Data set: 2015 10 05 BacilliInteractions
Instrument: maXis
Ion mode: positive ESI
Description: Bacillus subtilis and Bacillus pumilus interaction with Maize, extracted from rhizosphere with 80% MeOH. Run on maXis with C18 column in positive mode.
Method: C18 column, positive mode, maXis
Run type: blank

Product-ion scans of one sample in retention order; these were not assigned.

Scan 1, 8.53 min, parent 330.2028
DOMINANT [>50%]: 124.089
MAJOR [20-50%]: 107.060,148.090,165.114,207.125,230.139
MINOR [5-20%]: 91.059,95.084,107.973,123.124,125.095,149.067,152.878,162.122,166.097,171.134,232.136,234.082

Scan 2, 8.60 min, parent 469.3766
DOMINANT [>50%]: 469.376
MAJOR [20-50%]: 287.173
MINOR [5-20%]: 89.066,98.982,104.972,149.024,172.097,175.155,214.186,248.158,265.035,269.987,276.121,283.169,301.212,308.105,395.240,427.103

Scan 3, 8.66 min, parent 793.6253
DOMINANT [>50%]: 221.175,250.178
MAJOR [20-50%]: 266.172
MINOR [5-20%]: 102.069,146.094,150.090,164.105,168.108,178.120,192.135,206.152,220.171,222.180,248.161,251.180,267.172,362.304,408.309

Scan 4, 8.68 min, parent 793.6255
DOMINANT [>50%]: 221.174,250.177
MAJOR [20-50%]: 102.066,220.165,222.179,251.183,266.176
MINOR [5-20%]: 94.027,117.091,124.081,164.104,168.106,178.118,190.122,192.138,206.153,248.159,362.303

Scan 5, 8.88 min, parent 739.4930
DOMINANT [>50%]: 102.065,146.093,168.106
MAJOR [20-50%]: 115.072,124.081,153.099,175.130,186.123,212.129,233.172,380.242,389.243,438.284,496.328,554.375,621.408,679.448,737.499

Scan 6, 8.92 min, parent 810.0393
DOMINANT [>50%]: 102.066,117.090,124.080,146.094,168.106,190.117
MAJOR [20-50%]: 133.086,149.083,153.099,177.110,212.132,216.136,389.248,525.347,583.383,621.415,737.502,795.542

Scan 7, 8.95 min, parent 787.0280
DOMINANT [>50%]: 124.080
MAJOR [20-50%]: 102.069,117.090,133.085,146.092,168.107,177.114,190.119,193.109,409.262,525.851
MINOR [5-20%]: 80.054,207.788,221.139,232.122,233.173,380.240,505.331

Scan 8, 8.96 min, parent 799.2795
DOMINANT [>50%]: 102.067,124.081,146.095,168.107
MAJOR [20-50%]: 117.088,133.085,153.099,164.094,177.111,186.123,190.119,193.110,208.125,389.248,496.327,621.412,679.454,738.499

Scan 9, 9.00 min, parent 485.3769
DOMINANT [>50%]: 172.095,485.376
MAJOR [20-50%]: 254.099
MINOR [5-20%]: 87.047,165.122,172.131,184.890,194.076,223.046,231.069,255.104,257.179,268.109,284.806,329.156,359.164,400.222,400.290

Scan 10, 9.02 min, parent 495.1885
DOMINANT [>50%]: 495.186
MAJOR [20-50%]: 172.096,268.111
MINOR [5-20%]: 121.102,162.906,166.099,197.062,240.092,241.138,252.930,278.984,285.806,299.127,324.999,327.153,367.281,368.290,440.842

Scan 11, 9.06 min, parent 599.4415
DOMINANT [>50%]: 599.446
MINOR [5-20%]: 80.055,102.068,124.077,124.939,142.091,146.094,172.098,174.093,190.119,210.996,214.982,230.137,231.109,254.093,312.133,328.294,583.379

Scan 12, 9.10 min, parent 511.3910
DOMINANT [>50%]: 511.392
MINOR [5-20%]: 172.090,186.113,469.375
TRACE [<5%]: 101.061,104.969,164.078,175.025,209.943,232.977,233.114,254.094,282.130,284.812,413.095,470.376,471.155,509.589
